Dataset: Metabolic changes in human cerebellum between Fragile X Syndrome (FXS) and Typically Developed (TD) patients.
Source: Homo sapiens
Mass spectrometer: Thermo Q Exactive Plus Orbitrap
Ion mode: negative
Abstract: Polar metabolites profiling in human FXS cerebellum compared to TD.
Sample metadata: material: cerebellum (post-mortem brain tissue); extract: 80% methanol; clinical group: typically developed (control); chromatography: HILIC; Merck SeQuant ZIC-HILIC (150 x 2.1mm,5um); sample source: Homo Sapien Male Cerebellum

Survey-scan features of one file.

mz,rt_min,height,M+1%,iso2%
117.927,0.14,3.5e5,-,-
129.091,0.21,5.8e5,-,-
94.979,0.21,3.8e5,-,-
117.927,0.23,3.3e5,-,-
83.024,0.26,7.2e5,5,-
107.035,0.26,6.4e5,-,-
132.056,0.26,3.8e5,-,-
145.051,0.26,3.5e5,-,-
93.033,0.33,1.4e6,-,-
146.965,0.33,4.1e5,-,-
106.040,0.43,1.8e6,-,-
83.024,0.43,6.2e5,-,-
107.035,0.43,4.7e5,-,-
109.040,0.43,4.0e5,-,-
117.927,0.45,3.3e5,-,-
80.964,0.45,3.0e5,-,-
129.091,0.48,5.7e5,-,-
93.033,0.50,1.4e6,-,-
106.040,0.50,1.4e6,-,-
83.024,0.50,4.4e5,-,-
115.075,0.50,4.2e5,-,-
94.979,0.50,3.9e5,-,-
106.040,0.60,2.5e6,5,-
93.033,0.60,1.4e6,-,-
129.091,0.60,6.3e5,-,-
132.056,0.60,4.3e5,-,-
145.051,0.60,3.7e5,-,-
117.927,0.60,3.5e5,-,-
94.979,0.65,3.5e5,-,-
107.035,0.65,3.0e5,-,-
146.965,0.75,4.7e5,-,-
94.979,0.77,3.6e5,-,-
80.964,0.77,2.9e5,-,-
129.091,0.80,6.0e5,-,-
115.075,0.82,4.4e5,-,-
106.040,0.84,1.8e6,6,1
107.035,0.84,5.3e5,4,-
132.056,0.84,3.2e5,-,-
145.051,0.84,2.7e5,-,-
109.040,0.87,3.9e5,-,-
117.927,0.87,3.3e5,-,-
80.964,0.92,2.6e5,-,-
93.033,1.02,1.5e6,-,-
80.964,1.02,3.0e5,-,-
146.965,1.04,5.0e5,-,-
106.040,1.11,9.9e5,6,-
129.091,1.11,5.3e5,-,-
83.024,1.11,3.2e5,-,-
129.091,1.19,6.4e5,-,-
117.927,1.19,3.3e5,-,-
80.964,1.19,2.8e5,-,-
145.051,1.26,4.6e5,-,-
94.979,1.28,3.5e5,-,-
129.091,1.36,5.7e5,-,-
146.965,1.36,4.8e5,-,-
106.040,1.41,3.2e6,6,-
83.024,1.41,9.7e5,-,-
109.040,1.41,7.1e5,6,-
145.051,1.41,6.1e5,11,-
132.056,1.41,5.7e5,8,-
91.029,1.41,3.5e5,-,-
117.927,1.41,3.2e5,-,-
131.035,1.41,3.0e5,-,-
134.035,1.41,2.7e5,-,-
148.051,1.41,2.7e5,6,-
80.964,1.46,2.7e5,-,-
94.979,1.60,3.6e5,-,-
107.035,1.60,2.8e5,-,-
117.927,1.63,3.3e5,-,-
129.091,1.65,6.5e5,-,-
106.040,1.67,2.1e6,-,-
145.051,1.67,3.7e5,-,-
143.107,1.67,3.4e5,-,-
115.075,1.70,4.7e5,-,-
146.965,1.72,5.6e5,-,-
117.927,1.72,3.4e5,-,-
834.531,1.87,5.1e5,85,-
485.283,1.87,7.0e5,31,5
788.546,1.89,6.7e5,51,13
885.552,1.89,4.9e5,58,21
786.531,1.89,3.7e5,41,-
293.180,1.89,3.6e5,14,-
311.169,1.90,4.5e6,19,4
265.148,1.90,1.1e6,14,4
297.153,1.92,1.7e6,16,5
94.979,1.92,3.5e5,-,-
283.264,1.92,4.4e6,21,2
303.233,1.94,6.7e5,24,3
281.249,1.95,1.3e6,21,-
255.233,1.97,8.6e6,17,1
253.217,1.97,3.9e5,20,14
240.979,1.97,2.7e5,8,-
227.201,1.99,2.5e7,15,1
374.245,1.99,7.4e5,25,4
134.894,1.99,6.3e5,-,-
219.175,2.02,1.6e6,16,1
236.096,2.02,1.5e6,9,6
199.170,2.02,5.5e5,13,-
143.107,2.02,3.3e5,-,-
80.964,2.02,3.1e5,-,-
239.060,2.02,4.1e5,-,-
83.024,2.04,8.6e5,-,-
106.040,2.06,2.7e6,-,-
107.035,2.06,9.6e5,4,-
109.040,2.06,6.2e5,-,-
132.056,2.06,6.0e5,8,-
91.029,2.06,2.8e5,-,-
568.269,2.07,8.9e5,31,7
93.033,2.09,1.5e6,-,-
524.300,2.09,5.1e5,29,5
522.284,2.09,8.6e5,24,12
619.290,2.09,4.0e5,31,12
599.321,2.11,2.3e6,31,7
236.078,2.11,6.0e5,8,9
188.111,2.11,2.7e5,-,-
597.306,2.12,2.7e5,29,-
165.040,2.16,1.3e6,5,7
571.290,2.16,5.2e5,27,6
143.107,2.21,7.9e5,9,-
117.927,2.21,3.0e5,-,-
556.326,2.22,7.0e5,30,6
93.033,2.24,1.4e6,-,-
106.040,2.26,2.0e6,-,-
83.024,2.26,4.9e5,-,-
187.006,2.28,7.6e5,7,6
107.035,2.31,1.3e6,-,-
734.914,2.31,8.2e5,88,-
145.051,2.31,7.8e5,-,-
131.035,2.31,4.3e5,-,-
171.067,2.31,3.9e5,-,-
242.176,2.31,3.9e5,13,-
157.051,2.31,3.3e5,-,-
91.029,2.31,3.3e5,-,-
120.056,2.31,3.2e5,-,-
148.051,2.31,3.2e5,-,-
130.040,2.31,3.1e5,-,-
186.078,2.31,2.6e5,-,-
105.045,2.31,2.5e5,-,-
129.091,2.33,8.6e5,-,-
771.932,2.36,3.5e5,80,-
93.033,2.38,1.4e6,-,-
836.454,2.41,3.7e5,88,-
917.481,2.43,8.0e6,99,-
708.350,2.43,2.9e6,106,-
931.497,2.43,2.9e6,103,-
202.108,2.43,1.2e6,10,-
717.694,2.43,1.2e6,124,-
115.075,2.43,7.9e5,7,-
236.093,2.43,7.2e5,16,-
926.486,2.43,6.4e5,93,-
101.944,2.43,4.1e5,-,-
102.000,2.43,4.0e5,-,-
722.353,2.43,3.9e5,110,-
94.979,2.43,3.4e5,-,-
714.353,2.43,3.0e5,108,-
940.501,2.43,3.0e5,83,-
213.963,2.48,1.9e6,7,8
133.991,2.48,3.4e5,-,-
143.107,2.50,3.5e5,-,-
80.964,2.50,2.9e5,-,-
93.033,2.53,1.5e6,-,-
94.979,2.58,3.5e5,-,-
143.107,2.60,3.2e5,-,-
117.927,2.60,3.1e5,-,-
93.033,2.63,1.5e6,-,-
180.033,2.63,3.2e5,-,-
129.091,2.68,6.4e5,-,-
150.055,2.70,1.5e6,9,-
91.021,2.72,4.6e5,-,-
106.040,2.75,4.2e6,-,-
107.035,2.75,1.2e6,-,-
92.024,2.75,2.8e5,-,-
117.927,2.80,3.6e5,-,-
106.040,2.82,3.6e6,6,2
132.056,2.82,7.2e5,8,-
91.029,2.82,4.4e5,-,-
136.051,2.82,3.2e5,-,-
171.067,2.82,3.0e5,-,-
93.033,2.85,1.4e6,-,-
83.024,2.85,1.1e6,4,-
109.040,2.85,9.4e5,5,-
145.051,2.85,7.9e5,-,-
82.028,2.85,3.6e5,-,-
120.056,2.85,3.4e5,-,-
134.035,2.85,3.3e5,-,-
163.062,2.85,3.1e5,-,-
148.051,2.85,3.1e5,-,-
157.051,2.85,3.0e5,-,-
131.035,2.85,3.0e5,-,-
123.055,2.85,2.7e5,-,-
150.066,2.85,2.7e5,-,-
143.107,2.87,3.3e5,-,-
94.979,2.94,3.7e5,-,-
117.927,2.94,3.5e5,-,-
80.964,2.97,3.1e5,-,-
106.040,3.02,1.6e6,-,-
121.028,3.07,3.0e5,-,-
117.927,3.11,4.0e5,-,-
106.040,3.14,3.1e6,-,-
107.035,3.14,1.0e6,-,-
